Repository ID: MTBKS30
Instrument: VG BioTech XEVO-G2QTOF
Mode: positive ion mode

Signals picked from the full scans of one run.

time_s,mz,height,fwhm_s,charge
356,1134.437,4.4e2,1,-
356,1071.515,1.0e3,1,-
356,301.177,5.1e2,1,-
357,602.259,6.3e2,1,1
357,1053.472,6.2e2,0,-
357,550.220,6.6e2,1,1
357,1054.502,4.2e2,1,-
358,1090.517,6.4e2,1,-
358,423.255,3.8e2,2,-
358,602.285,3.7e2,1,-
359,531.212,5.6e2,1,-
359,1170.444,3.7e2,1,-
359,602.267,4.8e2,1,-
359,451.240,3.8e2,1,-
359,601.301,7.0e2,3,-
359,112.019,5.2e2,1,-
359,381.135,7.1e2,3,-
359,123.083,5.2e2,1,-
360,112.017,5.9e2,2,-
360,451.248,4.4e2,1,1
360,569.230,5.1e2,1,-
360,158.961,9.3e2,12,-
360,441.300,8.3e2,1,1
360,549.212,5.0e2,1,-
361,381.140,6.2e2,1,-
361,601.291,4.3e2,0,-
361,1005.540,3.8e2,1,-
362,211.135,4.4e2,1,-
362,541.227,4.9e2,2,-
362,1006.524,6.8e2,2,-
362,441.303,5.8e2,2,-
362,281.152,9.1e2,2,-
362,549.331,4.3e2,1,1
362,520.291,8.9e2,4,-
362,299.164,1.1e3,3,-
362,533.219,5.4e2,4,-
362,300.167,4.1e2,1,-
363,449.237,4.8e2,1,-
363,541.220,5.5e2,2,-
363,1006.535,5.1e2,1,1
363,548.310,4.5e2,1,-
363,548.321,8.7e2,3,1
363,533.232,4.5e2,1,-
364,133.101,4.0e2,3,-
364,151.111,5.2e2,3,-
364,169.978,4.1e2,1,-
364,193.122,8.2e2,2,1
364,567.215,7.7e2,1,-
364,193.124,5.9e2,1,-
364,486.252,5.7e2,1,-
365,485.236,4.6e2,1,-
365,485.257,6.9e2,1,-
365,110.019,4.4e2,1,-
366,283.168,4.2e2,0,-
366,535.237,5.0e2,2,-
367,158.002,7.0e2,11,-
367,130.007,4.0e2,1,-
368,504.294,8.9e2,2,-
368,112.018,5.8e2,8,-
368,284.172,5.4e2,3,-
368,974.535,4.1e2,2,-
368,525.230,3.9e2,1,1
368,504.302,6.9e2,1,1
369,530.312,4.2e2,2,1
369,973.529,5.7e2,2,-
369,532.328,1.0e3,2,-
369,112.019,4.6e2,1,-
369,973.539,3.7e2,1,-
370,549.224,7.0e2,1,-
370,469.252,6.4e2,1,1
370,549.205,4.5e2,1,-
370,469.268,5.4e2,1,-
370,532.323,4.6e2,1,-
370,443.308,3.7e2,1,-
370,570.238,7.4e2,1,-
370,568.231,9.8e2,2,-
370,552.236,5.6e2,2,-
370,570.254,5.2e2,1,-
371,381.138,3.8e2,1,-
371,451.244,4.0e2,1,-
371,1073.514,5.1e2,1,1
371,425.310,4.0e2,2,-
371,397.135,4.6e2,3,-
371,505.225,4.1e2,2,-
371,533.221,1.1e3,1,-
371,570.263,4.4e2,1,-
371,443.317,4.8e2,2,-
372,128.950,3.8e2,1,-
372,550.217,6.3e2,2,-
372,407.293,3.9e2,1,-
372,425.300,4.2e2,2,-
372,1155.494,5.6e2,2,-
372,552.245,8.5e2,1,-
372,472.273,4.2e2,1,-
372,535.234,6.3e2,3,1
373,1155.464,4.5e2,1,-
373,568.220,4.4e2,1,-
373,425.267,5.6e2,0,1
373,417.251,6.1e2,1,-
373,534.227,5.7e2,4,-
373,614.296,4.4e2,1,-
373,568.236,6.2e2,1,-
373,1156.490,4.9e2,2,-
373,1021.487,4.8e2,1,-
373,586.259,4.6e2,1,-
373,1075.540,3.7e2,1,-
373,1039.520,7.0e2,1,-
373,1055.509,5.7e2,1,-
373,437.266,4.8e2,4,-
373,126.099,4.1e2,3,-
374,553.225,7.8e2,2,-
374,515.216,6.2e2,3,-
374,1059.516,9.4e2,3,-
374,365.144,8.9e2,3,-
374,267.174,8.3e2,4,-
374,1021.502,8.1e2,3,-
374,607.184,5.6e2,2,-
374,107.086,4.0e2,1,-
374,436.255,9.0e2,3,-
374,1140.473,5.3e2,0,-
374,239.180,4.5e2,3,-
374,569.249,4.4e2,2,-
374,533.235,8.9e2,2,-
374,485.251,4.6e2,3,-
374,367.152,4.1e2,3,-
374,1059.554,4.0e2,2,-
374,1022.495,3.8e2,3,-
374,1003.460,3.7e2,3,1
374,417.242,7.7e2,3,1
374,425.275,5.3e2,2,1
374,1119.473,6.5e2,2,1
374,1060.534,4.9e2,3,-
374,389.249,4.3e2,3,-
374,153.128,3.7e2,2,-
376,1059.492,5.0e2,3,-
376,516.209,4.4e2,2,-
376,1003.486,6.4e2,2,1
376,607.203,5.6e2,4,-
376,515.208,5.1e2,1,-
376,587.277,4.2e2,3,-
376,607.197,5.6e2,2,-
376,425.266,6.3e2,2,-
376,239.176,4.9e2,2,-
376,1041.543,4.1e2,4,-
376,1041.495,4.8e2,1,-
376,417.250,4.7e2,1,-
377,586.262,6.1e2,1,-
377,614.298,5.9e2,1,-
377,534.229,3.8e2,1,-
377,600.291,3.8e2,1,-
377,549.218,6.6e2,1,-
377,549.229,3.9e2,1,-
377,600.300,5.8e2,3,1
378,453.255,4.0e2,1,-
378,549.199,4.6e2,2,-
378,435.245,3.8e2,1,-
378,435.260,6.4e2,1,-
379,549.219,6.3e2,2,-
379,505.186,5.4e2,2,-
380,169.977,3.7e2,2,-
380,453.266,9.7e2,0,-
380,158.961,7.9e2,5,-
380,157.998,4.8e2,1,-
381,285.186,9.4e2,1,-
381,534.335,5.0e2,1,-
381,454.267,4.2e2,1,-
381,158.002,6.8e2,6,-
381,534.344,6.6e2,2,-
381,977.554,5.7e2,1,1
381,551.247,3.9e2,1,-
382,112.017,7.8e2,4,-
382,506.310,6.6e2,1,-
382,977.565,5.6e2,1,1
382,155.106,4.2e2,2,-
383,293.213,4.9e2,1,-
383,267.173,6.4e2,3,-
383,534.336,3.7e2,1,-
383,267.181,5.2e2,3,-
383,613.301,7.0e2,2,-
383,452.251,6.6e2,2,-
384,470.262,3.7e2,1,-
384,525.227,6.3e2,1,-
384,433.238,6.5e2,2,-
384,275.201,4.0e2,1,-
384,433.233,1.0e3,2,-
384,505.301,4.7e2,2,-
384,415.229,3.7e2,2,-
384,470.268,3.9e2,2,-
385,293.206,3.8e2,2,-
385,452.248,4.6e2,1,-
385,415.222,4.3e2,1,1
385,504.281,6.6e2,1,-
385,469.261,8.7e2,2,-
385,532.328,8.4e2,3,-
385,433.239,7.6e2,1,-
385,516.214,7.6e2,3,-
385,525.223,4.7e2,3,-
386,453.262,4.3e2,3,-
387,451.244,5.8e2,1,-
388,130.007,4.8e2,1,-
388,169.975,3.7e2,2,-
389,435.251,8.5e2,0,-
389,158.002,6.8e2,2,-
390,169.084,5.1e2,3,-
390,425.306,6.4e2,2,-
390,125.096,4.6e2,4,-
391,535.240,7.2e2,1,-
391,265.160,3.8e2,1,-
391,455.279,6.6e2,3,1
391,535.235,6.4e2,3,-
391,553.246,5.9e2,2,-
391,417.242,4.9e2,1,-
392,941.533,3.8e2,2,1
392,527.241,4.3e2,2,-
392,534.341,3.9e2,1,1
392,527.227,3.9e2,1,-
392,311.201,6.2e2,3,-
392,265.159,5.2e2,2,-
392,553.256,4.3e2,1,-
393,471.265,7.2e2,1,-
393,516.334,5.5e2,1,1
393,158.963,4.7e2,1,-
394,488.295,6.4e2,1,-
394,454.263,6.8e2,2,-
394,509.230,3.9e2,1,-
394,454.267,5.4e2,2,-
394,488.302,8.0e2,1,-
395,158.003,7.2e2,7,-
395,130.007,3.9e2,1,-
398,365.143,4.3e2,1,-
398,469.262,6.0e2,1,-
398,451.248,8.8e2,3,1
399,469.257,5.3e2,2,-
399,486.288,4.0e2,1,-
399,533.225,7.9e2,1,-
399,486.277,4.1e2,1,-
400,453.262,7.4e2,2,-
400,488.298,4.0e2,2,-
400,283.168,5.8e2,2,-
400,110.019,5.1e2,1,-
400,471.272,4.2e2,3,-
400,488.304,4.9e2,1,1
400,283.170,5.0e2,2,-
401,169.976,3.9e2,1,-
402,130.007,3.9e2,1,-
402,504.299,5.6e2,1,-
402,267.173,4.3e2,1,-
402,533.217,5.8e2,1,-
402,441.299,4.6e2,1,-
402,788.340,3.7e2,1,1
402,283.163,3.9e2,1,-
402,788.328,3.8e2,1,-
403,690.369,9.0e2,1,-
403,441.304,4.0e2,1,-
403,532.332,5.2e2,2,1
403,265.158,3.8e2,1,-
403,405.279,1.1e3,2,-
403,787.331,1.0e3,3,-
403,255.213,5.6e2,2,-
403,283.169,4.5e2,1,-
404,441.299,4.0e2,1,-
404,255.211,4.2e2,1,-
405,749.353,5.2e2,2,-
405,112.017,8.2e2,10,-
405,267.171,4.5e2,0,-
407,467.249,9.8e2,2,-
407,455.277,3.8e2,3,-
407,158.002,6.1e2,5,-
407,485.257,5.1e2,1,-
407,450.238,8.9e2,3,-
407,431.221,8.0e2,3,1
408,158.004,5.0e2,1,-
408,468.246,4.6e2,3,-
408,269.187,8.5e2,1,-
408,454.267,3.7e2,1,-
409,470.267,5.3e2,1,-
409,470.260,5.1e2,2,-
409,435.258,4.9e2,2,-
409,184.983,3.9e2,3,-
410,452.252,3.9e2,2,-
410,283.172,5.4e2,1,-
410,534.338,4.1e2,2,1
410,490.315,7.4e2,2,-
410,438.271,6.8e2,3,-
410,419.259,4.9e2,1,-
410,471.273,3.8e2,1,-
410,435.254,7.0e2,0,1
410,455.277,8.2e2,3,-
410,490.325,7.1e2,1,1
410,527.237,3.8e2,2,-
410,488.298,8.4e2,2,1
410,454.275,4.1e2,1,-
411,295.224,6.3e2,2,-
411,454.264,5.4e2,1,-
411,959.545,4.5e2,1,1
411,265.166,4.0e2,1,-
412,304.618,4.4e2,1,-
412,437.259,3.9e2,1,-
412,426.306,6.0e2,1,-
412,509.241,5.6e2,1,-
412,751.387,7.2e2,2,-
412,1003.502,4.4e2,1,-
413,691.371,4.6e2,1,-
413,247.151,6.6e2,1,-
413,304.623,4.6e2,1,-
413,506.241,8.3e2,1,1
413,990.566,6.9e2,1,1
413,1003.475,5.7e2,1,-
413,526.213,5.0e2,1,-
413,1459.814,7.7e2,0,-
413,126.099,6.1e2,3,-
413,760.357,5.7e2,1,2
413,1245.641,4.9e2,1,-
413,990.547,6.9e2,1,-
413,749.373,5.6e2,0,-
413,514.231,5.2e2,1,-
413,985.026,4.9e2,1,-
413,497.730,3.7e2,1,-
413,284.107,8.1e2,2,-
413,107.085,6.2e2,3,-
413,266.629,5.7e2,2,-
413,741.383,4.7e2,2,-
413,151.073,4.1e2,1,-
413,901.493,3.9e2,1,-
414,453.257,4.8e2,1,-
414,992.487,4.7e2,1,-
414,986.495,4.5e2,1,-
414,634.326,4.3e2,1,-
414,1237.655,4.1e2,1,-
414,1245.124,5.6e2,3,-
414,211.110,4.4e2,2,-
414,995.013,4.0e2,2,-
414,958.533,3.7e2,2,-
414,416.232,5.9e2,2,-
414,749.867,5.2e2,1,-
414,991.554,5.1e2,2,-
414,637.339,5.0e2,2,-
414,498.250,4.4e2,5,-
414,1019.594,9.4e2,1,1
414,974.448,6.8e2,1,-
414,498.219,5.5e2,1,2
414,751.378,4.6e2,2,-
414,1497.747,4.0e2,3,1
414,986.000,9.7e2,1,-
414,506.732,6.0e2,1,-
414,994.511,4.8e2,3,-
414,1476.800,4.5e2,2,1
414,155.085,4.0e2,3,-
414,990.592,3.9e2,1,-
414,1000.982,8.2e2,1,-
414,939.499,7.0e2,1,1
414,1246.120,6.5e2,2,1
414,992.522,6.1e2,1,-
414,514.229,5.3e2,3,2
414,992.985,4.7e2,1,-
414,655.348,4.6e2,1,-
414,750.370,4.2e2,1,-
414,749.888,4.0e2,1,-
414,257.153,3.8e2,2,-
414,984.507,3.7e2,2,2
414,1000.488,8.8e2,3,2
414,281.153,7.8e2,3,1
414,1461.799,7.6e2,2,-
414,518.311,7.1e2,3,-
414,516.733,5.3e2,2,-
414,171.093,4.8e2,1,-
414,453.262,4.3e2,0,-
414,901.481,4.3e2,2,-
414,247.148,1.0e3,4,1
414,1018.604,9.3e2,1,1
414,996.517,9.1e2,3,-
414,1004.515,4.7e2,2,1
414,425.315,4.4e2,2,-
414,1461.826,4.1e2,1,-
414,534.334,3.8e2,2,-
414,497.216,7.6e2,4,-
414,530.304,6.4e2,1,-
414,239.142,4.8e2,2,-
415,506.234,1.0e3,2,2
415,986.011,9.4e2,3,1
415,472.265,5.8e2,1,-
415,263.144,4.5e2,2,-
415,655.346,3.8e2,1,-
415,939.514,8.8e2,3,-
415,992.500,6.5e2,3,2
415,757.847,5.6e2,2,-
415,472.272,5.5e2,1,-
415,571.335,3.7e2,2,1
415,1245.621,7.8e2,3,-
415,634.323,5.3e2,1,-
415,919.506,4.9e2,2,1
415,1019.576,6.4e2,1,-
415,1476.819,5.0e2,1,-
415,282.601,5.0e2,1,-
415,1014.493,7.6e2,4,1
415,514.220,4.3e2,1,-
415,1245.149,4.0e2,1,-
415,995.493,1.1e3,2,-
415,285.175,6.1e2,3,-
415,527.227,5.9e2,3,-
